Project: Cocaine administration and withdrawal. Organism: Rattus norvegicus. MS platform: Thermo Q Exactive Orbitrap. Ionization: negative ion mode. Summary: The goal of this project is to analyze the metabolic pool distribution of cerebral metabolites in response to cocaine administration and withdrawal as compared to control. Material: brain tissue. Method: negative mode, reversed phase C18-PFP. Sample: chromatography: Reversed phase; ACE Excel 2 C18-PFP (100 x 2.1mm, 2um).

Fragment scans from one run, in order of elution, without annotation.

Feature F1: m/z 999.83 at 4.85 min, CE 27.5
strong (>30%): 985.42
medium (5-30%): 980.60
weak (<5%): 982.54

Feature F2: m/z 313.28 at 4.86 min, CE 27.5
strong (>30%): 251.17 295.24
medium (5-30%): 252.30
weak (<5%): 269.20 296.21

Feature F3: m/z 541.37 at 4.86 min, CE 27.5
strong (>30%): 379.19
medium (5-30%): 380.40
weak (<5%): 421.28 451.33 496.10 497.26 498.26 507.98 509.19 523.17

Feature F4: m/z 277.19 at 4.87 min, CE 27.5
strong (>30%): 205.09 233.16
medium (5-30%): 206.20 221.05 234.21

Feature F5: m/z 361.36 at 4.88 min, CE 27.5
strong (>30%): 299.22 343.27
medium (5-30%): 300.20 317.23 344.30
weak (<5%): 203.21 297.30 318.33 325.19

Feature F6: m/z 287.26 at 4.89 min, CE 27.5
strong (>30%): 269.17
medium (5-30%): 171.01 242.99 251.15 267.18 270.18
weak (<5%): 155.16 225.18 265.23 283.18

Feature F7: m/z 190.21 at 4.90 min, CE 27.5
strong (>30%): 190.13

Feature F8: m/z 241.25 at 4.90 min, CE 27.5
strong (>30%): 128.99 223.10
medium (5-30%): 111.02 197.17 224.18
weak (<5%): 83.09 85.02 130.06 195.17 221.24

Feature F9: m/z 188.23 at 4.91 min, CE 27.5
strong (>30%): 188.19
medium (5-30%): 169.18
weak (<5%): 115.05 125.08 170.20

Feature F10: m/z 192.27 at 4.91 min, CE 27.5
strong (>30%): 191.18
medium (5-30%): 192.18

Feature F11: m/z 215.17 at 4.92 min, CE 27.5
strong (>30%): 169.07 197.05
medium (5-30%): 179.08 198.08
weak (<5%): 152.62 170.13 171.12 195.10

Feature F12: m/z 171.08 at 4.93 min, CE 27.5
strong (>30%): 171.05
weak (<5%): 127.14 153.09

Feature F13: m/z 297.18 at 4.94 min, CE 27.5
strong (>30%): 151.10 225.16
weak (<5%): 97.03 133.09 179.07 194.93 223.00 241.14 253.26 269.17

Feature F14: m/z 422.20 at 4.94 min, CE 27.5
strong (>30%): 123.99 316.15
medium (5-30%): 151.03 202.97 229.08 231.95 256.02 257.10 317.18 406.22

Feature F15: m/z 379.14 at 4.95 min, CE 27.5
strong (>30%): 306.24 311.38 334.19 335.08 336.19 343.30 360.29 361.31
medium (5-30%): 308.31 362.13

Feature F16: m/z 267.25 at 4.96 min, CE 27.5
strong (>30%): 156.97 179.09 223.13 249.08
medium (5-30%): 167.07 169.17 180.08 181.17 222.38 224.21

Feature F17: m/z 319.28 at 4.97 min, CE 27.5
strong (>30%): 301.18
medium (5-30%): 257.25 275.16 276.20 302.23
weak (<5%): 137.12 189.15 258.38 283.12 285.29

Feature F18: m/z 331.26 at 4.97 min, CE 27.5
strong (>30%): 313.29
medium (5-30%): 314.28
weak (<5%): 287.06 331.31

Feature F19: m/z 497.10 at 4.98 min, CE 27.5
strong (>30%): 417.22
medium (5-30%): 171.97 172.94 418.26 479.29
weak (<5%): 341.15 425.38 453.33 478.12 480.35

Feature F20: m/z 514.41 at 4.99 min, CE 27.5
strong (>30%): 514.26
medium (5-30%): 353.30 496.27
weak (<5%): 354.31 370.24 371.45 412.31 430.31 497.30 512.28

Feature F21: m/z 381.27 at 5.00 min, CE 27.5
strong (>30%): 154.03 252.41 307.31 318.34 336.75 338.43 347.97 349.07 363.07 380.95

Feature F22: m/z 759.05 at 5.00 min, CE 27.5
strong (>30%): 379.36
medium (5-30%): 380.34 485.06 533.29 534.63 573.45 587.58 676.47 715.50 741.55

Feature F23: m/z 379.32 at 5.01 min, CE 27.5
strong (>30%): 182.95 199.17 221.00 304.18 335.86

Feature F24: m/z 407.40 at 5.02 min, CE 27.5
strong (>30%): 343.26 345.37
medium (5-30%): 289.24 325.34 327.36 344.34 346.30 353.26 371.24 389.25

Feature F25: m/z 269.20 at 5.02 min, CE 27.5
strong (>30%): 223.18 251.21
medium (5-30%): 169.10 195.21 197.09 224.14 225.07 249.15 250.22 252.26

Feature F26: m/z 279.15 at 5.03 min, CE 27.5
strong (>30%): 233.09 261.09
weak (<5%): 234.20 235.12 262.17

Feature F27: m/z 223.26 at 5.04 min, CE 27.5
strong (>30%): 140.95
medium (5-30%): 95.98 123.99 205.12
weak (<5%): 97.92 142.07 195.18 223.10

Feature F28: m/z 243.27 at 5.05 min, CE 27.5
strong (>30%): 197.14
medium (5-30%): 141.03 198.16 207.20 223.15 225.12
weak (<5%): 82.99 84.96 157.05 199.17

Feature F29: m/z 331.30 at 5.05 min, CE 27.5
strong (>30%): 313.31
medium (5-30%): 314.31 331.28

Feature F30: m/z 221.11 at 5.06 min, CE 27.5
strong (>30%): 177.11
medium (5-30%): 123.08 203.10
weak (<5%): 201.18
